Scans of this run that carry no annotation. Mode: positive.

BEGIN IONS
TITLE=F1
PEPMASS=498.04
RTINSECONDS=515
122.94 343
127.05 397
154.94 381
158.84 473
192.56 374
211.93 450
213.29 374
226.77 633
242.05 397
255.02 435
264.92 366
271.06 351
274.63 351
283.03 778
284.03 397
288.98 374
311.04 747
312.05 496
342.89 389
384.91 374
495.92 381
498.07 999
END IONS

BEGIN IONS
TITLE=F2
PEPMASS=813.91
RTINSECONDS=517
104.02 96
167.94 162
183.92 999
184.93 149
243.98 100
262.76 98
312.05 98
314.99 102
332.07 111
577.90 107
626.74 107
627.05 102
628.97 133
734.92 107
742.83 98
743.32 107
752.87 131
754.89 119
755.88 180
756.90 127
813.82 260
813.97 154
END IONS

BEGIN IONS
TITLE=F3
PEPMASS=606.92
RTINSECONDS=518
107.97 98
112.64 110
136.94 90
148.97 86
169.65 94
251.93 114
265.88 88
322.90 88
333.80 94
402.76 90
414.39 88
468.06 104
480.09 102
500.93 96
514.93 108
603.90 194
603.93 131
604.17 92
604.91 260
604.98 127
606.92 999
607.21 116
END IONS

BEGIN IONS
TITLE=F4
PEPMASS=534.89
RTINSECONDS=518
132.96 594
166.03 567
210.89 567
247.93 607
263.91 540
268.92 580
292.94 580
308.45 607
335.96 783
342.92 688
362.88 648
422.85 567
424.86 635
432.85 594
474.92 675
478.87 648
502.90 688
530.95 607
531.97 675
532.97 567
534.89 999
534.93 742
END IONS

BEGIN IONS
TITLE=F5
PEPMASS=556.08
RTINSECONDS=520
100.04 207
148.94 282
178.92 200
194.92 185
204.95 175
204.98 178
226.77 300
238.86 210
246.71 214
251.90 210
272.04 178
283.03 214
284.03 182
284.07 282
300.05 931
302.06 282
308.65 193
312.04 243
392.54 189
445.89 235
553.94 203
556.08 999
END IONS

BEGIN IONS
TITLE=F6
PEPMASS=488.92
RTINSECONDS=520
164.96 308
183.92 376
192.72 360
228.05 315
233.91 300
234.91 368
276.96 383
312.62 293
371.90 308
374.88 300
376.88 443
377.89 406
390.92 360
446.96 330
450.95 571
472.76 308
486.91 360
486.95 458
486.99 909
487.02 443
488.93 999
488.97 518
END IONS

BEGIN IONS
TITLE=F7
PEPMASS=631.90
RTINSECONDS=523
87.45 257
90.98 238
109.76 234
116.97 229
158.84 408
208.91 490
226.77 275
265.92 454
268.88 408
276.92 252
304.92 252
321.96 234
324.90 458
352.04 257
430.48 270
467.93 257
503.91 261
571.92 280
574.89 408
628.72 316
629.89 247
631.90 999
END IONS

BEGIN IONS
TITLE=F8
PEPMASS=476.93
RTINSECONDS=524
107.00 100
122.94 90
145.03 102
152.93 365
159.95 90
171.98 114
172.99 100
173.97 98
176.85 106
252.86 94
292.93 92
303.91 88
361.90 94
362.78 100
364.90 324
367.83 90
398.92 100
418.88 98
438.96 120
474.04 88
474.72 88
476.93 999
END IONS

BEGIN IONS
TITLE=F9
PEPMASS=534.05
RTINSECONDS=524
46.02 132
71.07 132
120.93 129
160.41 129
207.97 132
208.63 129
228.04 273
229.93 156
235.95 141
237.70 182
240.73 153
240.95 132
246.25 141
256.06 999
257.05 364
276.99 129
318.94 147
376.56 165
418.98 135
531.06 138
531.93 314
534.05 347
END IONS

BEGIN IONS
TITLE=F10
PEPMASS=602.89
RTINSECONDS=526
124.96 689
146.96 539
188.33 574
196.97 505
204.96 482
240.89 539
268.46 723
280.46 632
318.93 539
401.01 620
422.96 482
432.92 505
500.92 700
510.90 838
534.99 482
538.74 482
558.95 528
582.85 517
599.06 494
599.90 666
600.07 735
602.89 999
END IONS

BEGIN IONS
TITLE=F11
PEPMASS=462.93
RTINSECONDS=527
63.59 108
156.92 87
159.40 78
166.94 95
176.98 72
182.92 85
187.99 94
201.01 85
210.96 72
240.87 85
262.95 83
279.37 83
279.65 85
294.88 72
320.90 78
333.01 92
346.29 72
350.89 325
351.90 87
401.00 81
460.92 129
462.92 999
END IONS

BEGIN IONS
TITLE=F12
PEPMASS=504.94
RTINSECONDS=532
210.56 168
216.92 211
234.95 215
256.91 172
262.88 168
278.85 194
290.06 177
300.96 314
319.02 220
322.61 172
334.69 207
344.89 172
368.14 250
373.96 202
391.88 220
415.89 177
459.00 194
489.87 194
502.92 491
503.00 999
504.80 181
504.93 667
END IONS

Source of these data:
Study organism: Bryozoans and Tunicates
Instrument: maXis
Study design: Benthic interaction samples (mostly bryozoans and tunicates) were collected from ARMS plates in Moorea.
Preparation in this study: Extracted with ethyl acetate and methanol; UPLC-MS/MS on a Bruker maXis qTOF.
Method: UPLC-MS/MS qTOF maXis
Extract: ethyl acetate and methanol
Setting: ARMS plates, Moorea, Pacific Ocean
Data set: Moorea Interactions 2014 UPLC-MS/MS qTOF Maxis
